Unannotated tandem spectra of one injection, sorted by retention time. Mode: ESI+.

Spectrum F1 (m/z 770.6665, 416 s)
{"msms": {"143.0169": 1000, "161.0281": 579, "329.2097": 489, "169.1331": 459, "534.8967": 421, "219.1597": 414, "737.0195": 414, "256.2618": 406, "144.0221": 353, "115.0189": 346, "176.1386": 346, "159.1134": 338, "72.0144": 331, "149.1297": 331, "347.1433": 316, "163.0363": 301, "220.1815": 293, "313.1953": 293}}

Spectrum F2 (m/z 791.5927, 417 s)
{"msms": {"385.1695": 1000, "534.8777": 547, "535.3830": 439, "534.3833": 435, "450.2883": 381, "450.7812": 353, "731.3837": 313, "252.9954": 255, "537.3975": 230, "366.7059": 194, "234.9969": 191, "538.3994": 191, "569.4315": 191, "277.1831": 187, "340.3205": 187, "536.8846": 187, "403.1780": 180, "406.1631": 180}}

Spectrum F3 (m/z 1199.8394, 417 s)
{"msms": {"537.3932": 1000, "538.3999": 523, "685.4291": 185, "686.4354": 183, "539.3964": 162, "336.8888": 74, "212.8861": 71, "219.0960": 66, "399.2971": 65, "483.9832": 62, "555.3754": 56, "691.2568": 56, "452.1827": 55, "505.0588": 55, "538.2416": 55, "400.7939": 54, "406.2112": 54, "540.3654": 54}}

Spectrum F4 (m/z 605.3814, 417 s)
{"msms": {"537.3841": 1000, "458.5450": 348, "282.1057": 309, "203.1723": 287, "535.0118": 260, "272.0905": 254, "539.3918": 254, "381.2545": 249, "293.1942": 243, "94.0640": 232, "216.9770": 227, "329.1200": 210, "387.0826": 210, "323.1641": 199, "424.2296": 199, "539.4218": 199, "459.7733": 188, "569.3698": 188}}

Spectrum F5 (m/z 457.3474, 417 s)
{"msms": {"457.3513": 1000, "261.1243": 137, "152.8323": 123, "224.8844": 123, "436.4064": 123, "395.2269": 115, "177.1359": 113, "276.0841": 111, "349.7589": 109, "412.0850": 101, "228.0744": 97, "280.0569": 87, "439.1826": 87, "78.0492": 81, "149.1370": 81, "199.9876": 81, "262.1885": 79, "237.0553": 77}}

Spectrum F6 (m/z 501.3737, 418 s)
{"msms": {"501.3727": 1000, "149.1371": 120, "109.0407": 117, "217.1941": 113, "403.4041": 96, "273.2342": 94, "139.1453": 90, "233.1188": 90, "377.2622": 90, "236.2073": 88, "147.1168": 85, "438.4448": 83, "149.0884": 79, "331.3408": 79, "124.1278": 77, "135.1251": 77, "303.1781": 75, "316.1469": 75}}

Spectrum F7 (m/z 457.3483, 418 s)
{"msms": {"457.3470": 1000, "302.0875": 126, "116.1123": 96, "438.4406": 89, "270.2812": 87, "235.0006": 84, "153.1204": 82, "191.1784": 82, "219.7476": 79, "219.0931": 73, "435.7525": 73, "181.1156": 70, "274.0376": 70, "455.4051": 70, "161.9048": 68, "371.1328": 68, "149.0204": 66, "187.1381": 66}}

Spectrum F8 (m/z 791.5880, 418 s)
{"msms": {"534.3844": 1000, "450.2904": 883, "534.8773": 727, "450.7975": 522, "535.8859": 424, "385.1675": 419, "535.3848": 405, "411.9113": 342, "455.3032": 317, "532.6666": 312, "277.1950": 273, "367.1978": 273, "451.7808": 259, "253.0057": 254, "162.9753": 244, "452.3013": 244, "732.4016": 244, "216.9845": 239}}

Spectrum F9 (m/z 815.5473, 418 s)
{"msms": {"537.3874": 1000, "538.3944": 601, "511.3540": 364, "539.3923": 283, "429.1467": 247, "371.0945": 242, "651.2255": 232, "301.1355": 227, "135.1202": 222, "387.0240": 212, "408.8068": 212, "301.1818": 207, "304.2569": 207, "552.2747": 207, "298.2393": 202, "305.1741": 202, "305.1985": 197, "179.0696": 192}}

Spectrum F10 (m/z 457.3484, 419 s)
{"msms": {"457.3464": 1000, "261.1293": 168, "109.0989": 135, "455.3371": 110, "177.8279": 95, "177.1624": 90, "280.9536": 86, "212.0853": 84, "238.1260": 81, "180.9014": 79, "107.0793": 77, "331.2139": 77, "200.1481": 75, "278.1682": 75, "303.1781": 75, "429.1549": 75, "331.0872": 70, "137.0962": 68}}

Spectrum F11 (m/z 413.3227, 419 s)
{"msms": {"413.3179": 1000, "187.1462": 214, "183.0089": 178, "405.3532": 158, "230.8330": 149, "255.1781": 145, "111.8540": 142, "225.0934": 142, "141.0134": 125, "367.2892": 125, "247.0755": 122, "281.1037": 119, "207.0919": 116, "217.1002": 116, "398.3868": 112, "372.2263": 109, "393.8432": 106, "104.9847": 102}}

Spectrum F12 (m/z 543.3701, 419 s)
{"msms": {"329.1025": 1000, "164.9249": 746, "541.4269": 640, "245.0147": 614, "82.0016": 526, "331.1131": 500, "190.9571": 491, "165.1601": 465, "220.9678": 456, "238.9529": 456, "524.4803": 456, "167.0172": 447, "342.9508": 438, "470.2376": 438, "168.9985": 430, "400.1685": 421, "437.1911": 421, "543.3778": 421}}

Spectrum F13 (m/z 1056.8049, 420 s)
{"msms": {"537.3939": 1000, "538.3961": 955, "539.3963": 590, "540.3944": 173, "541.3982": 37}}

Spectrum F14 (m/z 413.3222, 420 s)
{"msms": {"413.3166": 1000, "189.0160": 170, "312.1711": 170, "325.0165": 138, "343.3342": 138, "130.0782": 135, "185.1178": 135, "193.1732": 132, "284.2056": 113, "289.2677": 109, "135.1109": 106, "188.9941": 106, "257.1340": 106, "383.1767": 103, "303.7848": 96, "371.2401": 87, "410.3615": 87, "411.3419": 87}}

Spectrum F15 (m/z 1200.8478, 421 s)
{"msms": {"537.3919": 1000, "538.3933": 724, "685.4315": 306, "539.3944": 232, "540.3915": 94, "334.8836": 87, "683.3464": 81, "230.9933": 80, "685.2208": 78, "704.9875": 76, "427.2109": 71, "499.0237": 71, "684.3353": 71, "369.1913": 70, "419.0677": 68, "537.1593": 63, "264.8702": 61, "687.4485": 61}}

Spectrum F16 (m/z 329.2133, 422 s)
{"msms": {"162.9326": 1000, "134.9388": 917, "216.9845": 684, "182.9404": 631, "102.9136": 579, "125.9952": 519, "158.9877": 504, "167.0364": 489, "220.9885": 451, "196.9509": 444, "208.9819": 414, "231.0035": 398, "236.9940": 398, "171.1060": 391, "119.9263": 384, "151.9282": 368, "206.9659": 368, "116.9911": 361}}

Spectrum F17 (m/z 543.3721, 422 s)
{"msms": {"180.9488": 1000, "540.3829": 773, "204.9635": 711, "540.4280": 670, "234.9489": 629, "136.0751": 608, "233.0151": 587, "329.1057": 567, "149.1370": 557, "242.1015": 557, "134.0911": 546, "146.1046": 536, "162.9346": 536, "208.9817": 536, "223.9810": 536, "186.9774": 526, "122.0917": 505, "240.0896": 495}}

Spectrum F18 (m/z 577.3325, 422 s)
{"msms": {"240.9576": 1000, "242.9566": 265, "159.1234": 196, "461.4862": 185, "241.9682": 175, "186.9693": 171, "573.3994": 164, "227.1765": 160, "311.2539": 160, "170.9368": 156, "168.9308": 153, "325.2893": 153, "139.8176": 149, "188.9518": 146, "198.9391": 146, "109.1010": 138, "180.9374": 138, "409.1549": 138}}

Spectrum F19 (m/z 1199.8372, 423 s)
{"msms": {"537.3940": 1000, "538.3938": 455, "685.4365": 159, "539.3988": 146, "686.4229": 122, "687.4495": 67, "480.2379": 56, "151.0169": 51, "537.5792": 50, "684.2885": 50, "150.0450": 49, "536.3892": 46, "818.2760": 46, "330.1100": 43, "56.9538": 42, "345.0956": 41, "538.4794": 41, "599.3271": 41}}

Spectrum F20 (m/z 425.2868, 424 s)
{"msms": {"109.1009": 1000, "184.8849": 406, "310.1067": 406, "358.7305": 396, "223.0941": 387, "299.2022": 387, "183.0950": 378, "269.1828": 369, "171.1034": 351, "322.1594": 306, "387.2509": 297, "385.2560": 261, "167.1046": 243, "264.1580": 243, "423.2379": 225, "382.1293": 189, "366.2257": 153, "408.2836": 153}}

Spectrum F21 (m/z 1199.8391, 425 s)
{"msms": {"537.3902": 1000, "538.3965": 496, "685.4315": 174, "539.3994": 123, "687.4451": 62, "686.4319": 60, "538.4490": 48, "329.1378": 43, "689.2535": 43, "691.1988": 43, "539.0889": 43, "506.0789": 42, "540.3851": 42, "690.2939": 42, "219.0045": 41, "487.0571": 40, "494.2920": 39, "540.4070": 39}}

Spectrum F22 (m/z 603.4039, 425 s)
{"msms": {"537.3951": 1000, "603.4047": 498, "139.1335": 301, "538.3790": 280, "262.7688": 249, "109.1051": 245, "177.8172": 245, "323.1603": 240, "379.6509": 227, "220.0219": 210, "117.9142": 201, "601.4010": 201, "219.0016": 197, "263.2368": 197, "134.9420": 192, "265.1779": 188, "358.6625": 183, "537.4510": 183}}

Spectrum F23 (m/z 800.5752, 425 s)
{"msms": {"543.3760": 1000, "544.8737": 896, "543.8703": 596, "749.3650": 517, "459.7790": 488, "751.3575": 460, "538.4064": 437, "545.3799": 432, "545.8834": 418, "537.4001": 408, "329.1039": 394, "544.3733": 394, "460.2577": 390, "753.3611": 390, "750.3643": 338, "677.3303": 291, "190.9912": 272, "512.1424": 268}}

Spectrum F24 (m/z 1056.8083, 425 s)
{"msms": {"537.3921": 1000, "538.3964": 930, "539.3950": 632, "540.3936": 182}}

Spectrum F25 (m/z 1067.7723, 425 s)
{"msms": {"553.3624": 1000, "537.3948": 561, "553.4266": 449, "554.3622": 390, "143.0199": 385, "313.1774": 351, "553.2554": 332, "538.4017": 322, "552.4166": 298, "329.2081": 259, "551.5001": 254, "345.9056": 249, "544.3467": 249, "265.9628": 224, "436.1594": 224, "531.4680": 219, "551.2364": 219, "551.4082": 219}}

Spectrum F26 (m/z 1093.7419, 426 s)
{"msms": {"577.3301": 1000, "579.3315": 507, "409.1451": 333, "578.3372": 329, "580.3300": 303, "240.9577": 213, "581.3264": 197, "411.1413": 171, "410.1510": 122, "242.9555": 97, "412.1508": 66, "457.9267": 50, "264.0284": 49, "538.3910": 48, "193.0320": 47, "515.8142": 44, "111.9823": 43, "143.0140": 41}}

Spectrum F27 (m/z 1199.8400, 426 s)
{"msms": {"537.3915": 1000, "538.3962": 406, "685.4369": 156, "539.3905": 123, "686.4265": 113, "687.4297": 48, "683.3040": 44, "689.2411": 44, "540.4183": 41, "505.1164": 41, "537.4632": 40, "687.4370": 39, "691.2524": 37, "335.8845": 35, "492.0331": 35, "683.5173": 35, "689.2816": 35, "230.9991": 34}}

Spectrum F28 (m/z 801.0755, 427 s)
{"msms": {"543.8763": 1000, "543.3658": 579, "750.3624": 494, "218.9938": 356, "545.3720": 356, "544.8652": 304, "537.3881": 300, "751.3440": 279, "329.1052": 267, "677.3270": 255, "210.9648": 251, "749.3577": 247, "538.3964": 243, "511.1389": 235, "753.3599": 235, "143.0174": 231, "232.9591": 231, "752.3270": 231}}

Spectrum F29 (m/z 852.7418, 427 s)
{"msms": {"329.2179": 1000, "143.0158": 994, "537.3928": 926, "538.3925": 743, "330.2182": 446, "808.0156": 433, "145.0109": 372, "133.0343": 345, "227.2003": 338, "333.2523": 318, "161.0208": 311, "338.3365": 311, "776.5028": 311, "332.2321": 304, "115.0242": 297, "299.2605": 297, "160.0636": 291, "538.4224": 291}}

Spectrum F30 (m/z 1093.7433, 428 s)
{"msms": {"577.3293": 1000, "579.3309": 522, "578.3379": 298, "409.1447": 268, "580.3340": 194, "240.9559": 160, "411.1452": 117, "242.9564": 112, "412.1517": 86, "581.3233": 62, "410.1555": 61, "143.0121": 49, "481.7608": 40, "569.2694": 40, "329.2113": 38, "577.9116": 38, "404.6999": 38, "583.4607": 36}}

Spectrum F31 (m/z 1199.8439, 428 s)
{"msms": {"537.3903": 1000, "685.4305": 344, "538.3902": 286, "539.3989": 246, "686.4240": 111, "536.7852": 54, "689.2877": 53, "691.2701": 50, "768.9232": 49, "180.9420": 46, "185.9771": 46, "505.7474": 46, "478.7469": 45, "505.0449": 45, "528.7457": 44, "338.2378": 43, "169.0371": 42, "544.7877": 42}}

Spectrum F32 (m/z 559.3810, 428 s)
{"msms": {"559.3798": 1000, "526.0763": 282, "557.4632": 282, "515.4120": 267, "125.1320": 261, "518.3488": 251, "527.5381": 251, "225.1678": 246, "179.1067": 241, "557.3607": 241, "113.1120": 236, "295.3243": 236, "276.0640": 220, "489.2513": 220, "377.3042": 215, "413.4189": 210, "227.0773": 200, "557.5862": 195}}

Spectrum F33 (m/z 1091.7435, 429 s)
{"msms": {"577.3298": 1000, "579.3320": 542, "578.3359": 540, "409.1419": 375, "580.3314": 319, "240.9577": 270, "411.1433": 182, "242.9528": 152, "581.3323": 93, "161.0311": 87, "537.3936": 76, "412.1470": 73, "539.4108": 65, "410.1453": 63, "575.4504": 56, "241.9665": 53, "538.3928": 53, "357.1225": 52}}

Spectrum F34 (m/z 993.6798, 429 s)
{"msms": {"479.2733": 1000, "537.3917": 701, "480.2789": 393, "538.3934": 384, "143.0147": 314, "329.2085": 289, "330.2184": 289, "481.3024": 267, "539.3564": 217, "259.2414": 204, "259.2030": 201, "539.3749": 186, "395.0210": 176, "482.2724": 173, "163.1455": 164, "191.1838": 164, "425.1522": 164, "433.8597": 164}}

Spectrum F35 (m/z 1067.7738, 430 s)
{"msms": {"553.3667": 1000, "551.3351": 738, "537.3876": 506, "551.4113": 453, "555.3482": 430, "554.3704": 424, "553.2550": 401, "551.3273": 349, "552.3749": 343, "329.2101": 326, "552.4100": 326, "371.2745": 297, "554.2500": 297, "554.4468": 297, "315.1990": 291, "389.2431": 291, "538.3994": 291, "693.3408": 285}}

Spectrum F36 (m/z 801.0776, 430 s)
{"msms": {"543.3701": 1000, "545.3701": 748, "750.3562": 674, "330.1027": 631, "543.8710": 584, "749.3555": 563, "236.9507": 474, "375.1805": 463, "259.0396": 447, "544.8649": 442, "459.7799": 426, "230.9962": 405, "234.9480": 405, "509.1237": 395, "180.9416": 389, "202.9716": 384, "247.0066": 379, "247.0357": 368}}

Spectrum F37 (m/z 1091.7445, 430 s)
{"msms": {"577.3331": 1000, "579.3297": 700, "578.3381": 661, "409.1472": 416, "240.9570": 303, "411.1450": 242, "580.3261": 240, "242.9531": 183, "143.0156": 110, "581.3319": 100, "537.3924": 89, "412.1373": 75, "410.1421": 70, "538.4103": 61, "352.1675": 59, "242.7460": 57, "391.3153": 55, "430.9750": 54}}

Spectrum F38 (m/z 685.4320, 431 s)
{"msms": {"685.4227": 1000, "537.3976": 622, "683.4271": 441, "465.4410": 409, "528.6729": 394, "537.4452": 362, "661.4026": 362, "681.7707": 354, "355.1994": 346, "389.1568": 339, "643.3712": 331, "294.1799": 323, "370.9065": 323, "650.8951": 315, "250.1352": 299, "561.0322": 299, "459.2825": 291, "489.4102": 291}}

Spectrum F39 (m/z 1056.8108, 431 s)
{"msms": {"538.3963": 1000, "537.3934": 950, "539.3953": 619, "540.3951": 130}}

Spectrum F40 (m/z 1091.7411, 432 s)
{"msms": {"577.3323": 1000, "579.3297": 535, "578.3359": 470, "240.9606": 393, "580.3361": 337, "409.1453": 308, "411.1461": 231, "242.9543": 189, "410.1499": 136, "537.3978": 115, "538.4076": 102, "143.0124": 72, "581.3631": 63, "329.0405": 62, "150.0572": 59, "515.9956": 59, "412.1474": 57, "544.8579": 56}}

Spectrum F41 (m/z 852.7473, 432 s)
{"msms": {"143.0168": 1000, "115.0147": 302, "537.3969": 262, "808.0103": 230, "161.0221": 200, "329.2110": 197, "539.3978": 174, "338.3401": 151, "538.4074": 144, "237.2760": 125, "111.1164": 123, "460.2727": 121, "337.1649": 118, "96.9818": 114, "429.1383": 114, "521.2989": 114, "129.9942": 109, "502.7043": 109}}

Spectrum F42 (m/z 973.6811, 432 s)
{"msms": {"459.2754": 1000, "538.4014": 678, "143.0165": 614, "957.7308": 591, "460.2774": 556, "958.7360": 450, "515.4080": 398, "441.4587": 380, "537.3938": 322, "875.6176": 275, "103.0058": 269, "206.1964": 269, "259.1710": 269, "461.2801": 263, "664.4569": 263, "413.3343": 251, "460.3624": 251, "411.3015": 246}}

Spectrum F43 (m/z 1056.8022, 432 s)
{"msms": {"538.3963": 1000, "537.3932": 968, "539.3946": 528, "540.3936": 165, "541.3983": 38}}

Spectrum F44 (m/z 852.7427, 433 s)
{"msms": {"143.0170": 1000, "537.3943": 298, "161.0198": 283, "329.2061": 276, "339.3482": 262, "145.0144": 258, "338.3444": 247, "330.2062": 215, "321.3099": 201, "115.0197": 186, "173.0800": 186, "175.0863": 186, "277.1468": 186, "527.3879": 183, "337.2835": 179, "111.1143": 172, "258.1148": 172, "209.9834": 168}}

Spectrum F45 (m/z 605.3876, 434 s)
{"msms": {"537.3920": 1000, "538.3884": 399, "215.1048": 372, "603.4479": 358, "592.5349": 311, "315.1780": 304, "223.1507": 297, "252.9479": 291, "603.3907": 291, "212.0506": 284, "226.9577": 284, "232.9577": 277, "570.5768": 277, "269.2254": 263, "180.9469": 257, "270.1242": 236, "394.9501": 236, "162.9448": 230}}

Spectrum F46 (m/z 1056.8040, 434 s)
{"msms": {"538.3973": 1000, "537.3940": 726, "539.3951": 392, "540.3964": 159}}

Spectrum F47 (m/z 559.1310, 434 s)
{"msms": {"281.0544": 1000, "109.1043": 598, "158.1133": 576, "199.1638": 576, "174.0685": 565, "252.9700": 554, "210.0324": 543, "215.1465": 543, "268.0053": 532, "97.0995": 521, "119.0864": 521, "223.0526": 521, "519.3876": 511, "341.1729": 500, "345.9614": 478, "510.8770": 478, "314.2705": 467, "135.1272": 446}}

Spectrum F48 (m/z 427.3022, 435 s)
{"msms": {"427.3016": 1000, "245.2176": 253, "144.0549": 206, "108.0888": 202, "400.2004": 189, "227.1796": 185, "98.0964": 180, "239.0853": 180, "262.0757": 180, "223.1477": 176, "285.2636": 176, "315.2274": 176, "368.2664": 172, "177.1625": 163, "109.0989": 155, "188.1605": 155, "151.1613": 146, "354.1388": 146}}

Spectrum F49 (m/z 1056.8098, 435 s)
{"msms": {"537.3926": 1000, "538.3970": 984, "539.3950": 556, "540.3955": 146, "541.3948": 36}}

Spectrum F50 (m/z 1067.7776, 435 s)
{"msms": {"537.3884": 1000, "553.3616": 969, "553.2549": 615, "538.3868": 580, "555.3668": 482, "329.2148": 390, "554.2497": 385, "551.4180": 379, "507.2575": 338, "556.3765": 333, "551.4091": 323, "511.6826": 287, "552.3652": 287, "137.1312": 272, "539.3989": 267, "163.1507": 256, "179.1815": 256, "107.0155": 246}}

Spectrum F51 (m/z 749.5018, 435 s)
{"msms": {"709.3845": 1000, "749.4908": 846, "711.3739": 593, "710.3790": 412, "329.1128": 286, "167.0275": 275, "235.0921": 269, "693.3553": 247, "712.3719": 247, "350.2877": 242, "514.4280": 242, "221.0003": 236, "675.5023": 236, "695.3259": 236, "433.0974": 231, "537.3761": 231, "694.4211": 214, "715.9586": 214}}

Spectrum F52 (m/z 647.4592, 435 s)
{"msms": {"647.4666": 1000, "147.1144": 403, "538.3917": 289, "348.1676": 280, "132.0995": 251, "347.1710": 246, "188.9999": 223, "167.1021": 208, "291.1092": 208, "576.9509": 208, "645.4783": 194, "415.1938": 190, "386.2099": 185, "148.1179": 175, "562.4072": 175, "235.0402": 171, "377.1307": 171, "441.2820": 171}}

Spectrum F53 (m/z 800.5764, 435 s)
{"msms": {"537.3887": 1000, "749.3540": 873, "544.3679": 750, "543.3737": 420, "751.3540": 368, "543.8706": 363, "511.1563": 330, "178.0350": 302, "365.8222": 292, "538.3821": 292, "579.3773": 288, "247.0295": 278, "164.9300": 264, "461.7771": 264, "542.8873": 264, "330.1079": 255, "287.0682": 245, "544.8792": 245}}

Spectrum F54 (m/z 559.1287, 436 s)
{"msms": {"559.1276": 1000, "302.0529": 625, "227.0356": 552, "108.0371": 542, "332.3488": 500, "211.0056": 479, "225.0576": 479, "262.1273": 479, "193.1982": 469, "449.2377": 469, "225.0308": 427, "355.0519": 427, "208.1962": 417, "459.7179": 417, "135.1202": 406, "137.1266": 406, "229.0343": 406, "246.0131": 406}}

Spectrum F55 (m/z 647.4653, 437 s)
{"msms": {"647.4584": 1000, "333.1003": 318, "135.0901": 291, "347.1699": 279, "291.1084": 268, "582.3322": 251, "147.1216": 235, "235.0524": 235, "309.0982": 229, "503.0481": 229, "277.1732": 218, "413.0068": 218, "423.2177": 218, "215.1223": 207, "459.2486": 207, "130.1577": 201, "259.1647": 201, "444.3323": 201}}

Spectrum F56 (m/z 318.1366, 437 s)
{"msms": {"141.0201": 1000, "143.0173": 409, "114.0103": 383, "133.0997": 325, "110.9753": 305, "134.1081": 263, "146.0699": 263, "142.0274": 244, "116.0056": 237, "161.0962": 234, "216.9842": 227, "97.9487": 205, "131.0859": 185, "134.0374": 185, "149.1007": 185, "208.1102": 175, "115.0296": 172, "62.0594": 166}}

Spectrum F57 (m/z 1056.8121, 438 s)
{"msms": {"537.3932": 1000, "538.3976": 986, "539.3950": 545, "540.3959": 155, "541.3976": 43}}

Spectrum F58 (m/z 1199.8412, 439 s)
{"msms": {"537.3934": 1000, "538.3947": 567, "539.3893": 196, "685.4253": 161, "686.4346": 130, "540.3894": 38, "344.9072": 37, "687.4296": 33, "180.9469": 32, "183.1948": 32, "445.4365": 32, "541.3794": 31, "338.0150": 30, "345.1845": 30, "443.9885": 30, "1143.1740": 30, "1197.4855": 30}}

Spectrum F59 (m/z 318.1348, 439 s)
{"msms": {"141.0215": 1000, "143.0182": 447, "114.0106": 327, "161.0951": 312, "133.1008": 203, "142.0301": 160, "234.9934": 128, "116.0058": 125, "128.8305": 102, "126.9565": 100, "121.0887": 93, "133.1202": 92, "163.0971": 88, "95.8659": 87, "122.8781": 83, "128.0639": 83, "134.1030": 83, "146.0771": 83}}

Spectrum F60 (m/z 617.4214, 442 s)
{"msms": {"577.3346": 1000, "242.9590": 894, "240.9602": 833, "617.4244": 646, "222.9534": 599, "411.1392": 528, "409.1473": 454, "578.3339": 347, "579.3390": 273, "241.9580": 209, "492.7178": 209, "339.2636": 206, "111.1184": 202, "328.8382": 202, "109.1009": 199, "168.9447": 192, "333.1726": 188, "244.9548": 181}}

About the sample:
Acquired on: maXis
Study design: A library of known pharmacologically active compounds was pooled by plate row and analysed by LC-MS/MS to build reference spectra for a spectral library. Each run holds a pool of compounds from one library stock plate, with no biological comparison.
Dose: 10 µM
Run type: standard
Extract: methanol
Title: NIH Pharmacologically Active Library
